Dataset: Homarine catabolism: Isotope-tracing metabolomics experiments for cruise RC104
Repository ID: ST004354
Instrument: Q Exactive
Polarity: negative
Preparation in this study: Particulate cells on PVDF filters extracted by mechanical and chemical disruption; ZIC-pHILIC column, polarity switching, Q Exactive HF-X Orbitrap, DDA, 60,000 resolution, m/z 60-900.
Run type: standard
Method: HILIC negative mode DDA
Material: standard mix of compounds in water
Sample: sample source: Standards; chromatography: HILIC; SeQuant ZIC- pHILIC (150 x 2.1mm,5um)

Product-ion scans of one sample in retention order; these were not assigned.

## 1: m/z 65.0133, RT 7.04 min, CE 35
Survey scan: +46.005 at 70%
mz,intensity
64.0055,22
64.9690,12
64.9883,7
65.0133,999

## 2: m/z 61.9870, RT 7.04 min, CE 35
mz,intensity
61.9872,999
61.9951,163

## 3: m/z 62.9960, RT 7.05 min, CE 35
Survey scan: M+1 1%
mz,intensity
60.9919,8
62.9961,999

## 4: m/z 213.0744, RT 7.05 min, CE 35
mz,intensity
63.9612,95
64.9690,191
65.9684,15
66.9648,10
92.0493,27
93.0527,35
136.0427,28
137.0463,17
141.0005,32
142.0042,41
146.0966,8
147.0999,69
148.1123,15
149.1155,117
156.0117,13
157.0154,21
213.0780,999

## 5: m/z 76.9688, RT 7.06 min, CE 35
mz,intensity
59.9661,34
59.9841,30
76.9689,999

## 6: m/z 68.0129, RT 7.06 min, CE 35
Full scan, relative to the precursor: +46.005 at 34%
mz,intensity
50.0024,375
65.9973,31
68.0130,999

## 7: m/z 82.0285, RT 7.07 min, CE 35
mz,intensity
64.0180,71
65.9973,66
66.0086,73
82.0286,999

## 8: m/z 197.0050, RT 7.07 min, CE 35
mz,intensity
74.9926,32
134.0224,87
157.0123,999

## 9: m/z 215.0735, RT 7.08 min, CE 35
mz,intensity
65.9570,108
66.9648,225
92.0494,25
93.0527,39
134.0225,16
138.0387,20
139.0419,22
142.9963,39
143.9997,47
144.0082,46
147.0999,81
148.9609,21
149.1155,131
157.0123,17
158.0074,16
159.0109,22
171.0195,14
175.0104,334
215.0736,999

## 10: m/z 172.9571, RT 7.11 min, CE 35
mz,intensity
74.9926,31
90.9702,83
132.0557,88
132.9834,59
134.0224,227
154.9466,999
172.9572,407

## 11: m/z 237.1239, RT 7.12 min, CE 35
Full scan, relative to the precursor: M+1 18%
mz,intensity
134.0223,18
135.0305,13
150.1275,13
157.0123,369
193.1340,75
197.0051,54
210.0774,14
237.1243,999

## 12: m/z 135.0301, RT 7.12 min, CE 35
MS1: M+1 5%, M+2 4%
mz,intensity
65.0133,38
92.0242,877
135.0302,999

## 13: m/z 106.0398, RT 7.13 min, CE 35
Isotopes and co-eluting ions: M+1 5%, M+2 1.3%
mz,intensity
59.9953,69
64.0181,99
65.0133,158
69.0953,5
79.0289,6
103.9191,6
106.0399,999

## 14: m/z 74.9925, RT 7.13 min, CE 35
mz,intensity
51.0322,8
59.9661,35
72.9920,8
74.9926,999

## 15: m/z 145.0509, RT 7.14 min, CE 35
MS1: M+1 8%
mz,intensity
77.0133,108
99.0106,70
100.9247,89
112.9906,52
118.0400,999
145.0510,439

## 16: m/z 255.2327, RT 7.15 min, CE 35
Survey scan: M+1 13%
mz,intensity
157.0124,37
175.0105,24
215.0033,5
220.8572,7
255.2330,999

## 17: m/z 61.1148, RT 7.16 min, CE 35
mz,intensity
60.9919,999

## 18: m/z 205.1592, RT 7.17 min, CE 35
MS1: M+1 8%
mz,intensity
56.9946,52
59.9841,12
61.9872,18
79.9561,6
107.0351,9
166.0535,42
189.1279,8
205.1593,999

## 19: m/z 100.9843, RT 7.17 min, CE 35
mz,intensity
56.9946,646
57.0333,176
58.0286,429
60.0470,165
60.9918,307
67.0152,171
74.9925,999

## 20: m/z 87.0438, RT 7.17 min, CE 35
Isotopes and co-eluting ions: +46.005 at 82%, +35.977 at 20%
mz,intensity
55.4409,31
61.3436,31
62.6873,32
68.6725,34
71.5749,34
71.9330,29
73.4313,35
74.7548,45
74.7721,31
74.7749,36
74.7951,38
81.7255,32
87.0439,999

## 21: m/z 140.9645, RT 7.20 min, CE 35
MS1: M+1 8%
mz,intensity
63.9613,121
74.9926,999
80.9640,41

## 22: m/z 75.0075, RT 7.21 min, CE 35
mz,intensity
59.9661,285
60.9396,48
65.9903,45
75.0075,999

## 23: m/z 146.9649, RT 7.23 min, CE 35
mz,intensity
61.9871,999

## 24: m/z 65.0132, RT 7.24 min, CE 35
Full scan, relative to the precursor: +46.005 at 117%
mz,intensity
64.0054,24
64.9691,18
65.0133,999

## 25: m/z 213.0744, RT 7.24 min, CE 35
mz,intensity
63.9612,100
64.9690,196
65.9685,19
66.9648,10
92.0493,30
93.0527,31
134.0273,6
136.0428,28
137.0464,14
141.0006,34
142.0043,41
146.0965,11
147.0999,71
148.1123,15
149.1155,115
156.0117,17
157.0153,23
213.0780,999

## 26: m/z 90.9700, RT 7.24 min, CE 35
mz,intensity
50.0024,400
59.9661,35
64.0181,127
65.0133,35
65.9540,19
69.9046,15
74.9332,18
74.9896,302
75.9611,48
90.9702,999

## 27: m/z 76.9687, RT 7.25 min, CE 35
mz,intensity
59.9661,39
59.9841,31
76.9688,999

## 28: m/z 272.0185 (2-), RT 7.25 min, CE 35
mz,intensity
50.5225,40
60.7446,43
61.9872,61
79.9563,56
96.6630,46
123.6330,51
135.4816,42
157.3103,40
166.0536,999
172.7783,47
176.4430,44
227.0270,47
326.1681,41
356.1676,44
401.7590,42
448.8624,45

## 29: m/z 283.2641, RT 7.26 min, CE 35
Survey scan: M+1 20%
mz,intensity
61.9871,7
219.2441,8
283.2643,999

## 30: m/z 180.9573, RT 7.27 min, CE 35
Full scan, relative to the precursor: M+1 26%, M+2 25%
mz,intensity
61.9871,42
74.9926,999
80.9155,59
95.9748,35
140.9646,442
158.9753,176
180.9572,42

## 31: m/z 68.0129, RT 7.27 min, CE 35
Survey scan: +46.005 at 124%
mz,intensity
50.0024,360
60.4149,12
64.1678,11
65.9245,11
65.9973,33
68.0130,999

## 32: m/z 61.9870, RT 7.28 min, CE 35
mz,intensity
61.9871,999
61.9951,153

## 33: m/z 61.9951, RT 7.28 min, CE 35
mz,intensity
61.9872,999
61.9951,151

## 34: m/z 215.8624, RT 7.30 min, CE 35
mz,intensity
50.9529,55
63.0962,77
65.0133,87
65.9570,105
66.9648,152
68.9691,108
88.0661,88
109.8965,68
113.0534,74
144.0080,999
145.0119,85
148.1124,173
150.1189,97
165.0413,65
172.0032,118
176.0123,134

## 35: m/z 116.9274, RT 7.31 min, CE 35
mz,intensity
57.0333,8
73.0283,85
90.0085,81
90.9700,11
99.9246,184
116.9274,999

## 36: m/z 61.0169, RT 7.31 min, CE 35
mz,intensity
60.9919,999

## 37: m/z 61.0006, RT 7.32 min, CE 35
mz,intensity
60.9919,999

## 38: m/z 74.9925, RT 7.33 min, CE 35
mz,intensity
59.9661,33
60.8988,6
65.9985,6
74.9926,999

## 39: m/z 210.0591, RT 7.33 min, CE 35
mz,intensity
61.9871,53
63.9612,112
64.9690,123
92.0493,63
141.0005,631
146.0963,25
156.0116,565
156.0558,42
183.0672,85
210.0590,999

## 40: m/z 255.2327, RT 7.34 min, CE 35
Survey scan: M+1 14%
mz,intensity
157.0122,11
175.0106,6
255.2329,999

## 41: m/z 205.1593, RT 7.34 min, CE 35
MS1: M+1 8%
mz,intensity
56.9946,55
59.9841,12
61.9872,19
123.9010,5
166.0536,49
189.1277,7
205.1593,999

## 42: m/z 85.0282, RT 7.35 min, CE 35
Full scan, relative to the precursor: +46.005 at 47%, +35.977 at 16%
mz,intensity
78.0715,120
85.0283,999

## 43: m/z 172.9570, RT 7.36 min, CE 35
mz,intensity
74.9926,41
90.9702,111
132.0556,89
132.9834,96
134.0224,31
154.9465,999
172.9572,346

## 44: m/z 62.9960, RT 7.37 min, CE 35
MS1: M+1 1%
mz,intensity
60.9920,6
62.9962,999

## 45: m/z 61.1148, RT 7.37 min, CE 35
mz,intensity
60.9919,999

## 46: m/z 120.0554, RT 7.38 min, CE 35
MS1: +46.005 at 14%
mz,intensity
61.9640,11
61.9872,72
65.0133,25
65.9972,17
79.0289,38
94.9919,18
120.0556,999

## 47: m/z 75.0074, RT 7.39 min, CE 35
mz,intensity
59.9660,193
75.0075,999

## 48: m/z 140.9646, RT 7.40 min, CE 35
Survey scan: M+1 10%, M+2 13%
mz,intensity
63.9612,119
74.9926,999
80.9639,39
93.0334,35
99.0552,33
114.0085,33

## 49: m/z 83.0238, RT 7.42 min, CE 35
mz,intensity
65.0133,7
83.0238,999

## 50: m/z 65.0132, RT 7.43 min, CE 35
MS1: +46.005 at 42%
mz,intensity
63.9612,6
64.0055,25
64.9691,9
65.0133,999

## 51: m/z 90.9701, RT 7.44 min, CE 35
mz,intensity
50.0024,402
59.0126,14
59.9662,44
64.0181,98
65.0133,27
74.9896,236
75.9610,61
77.9495,14
87.9127,17
90.9701,999
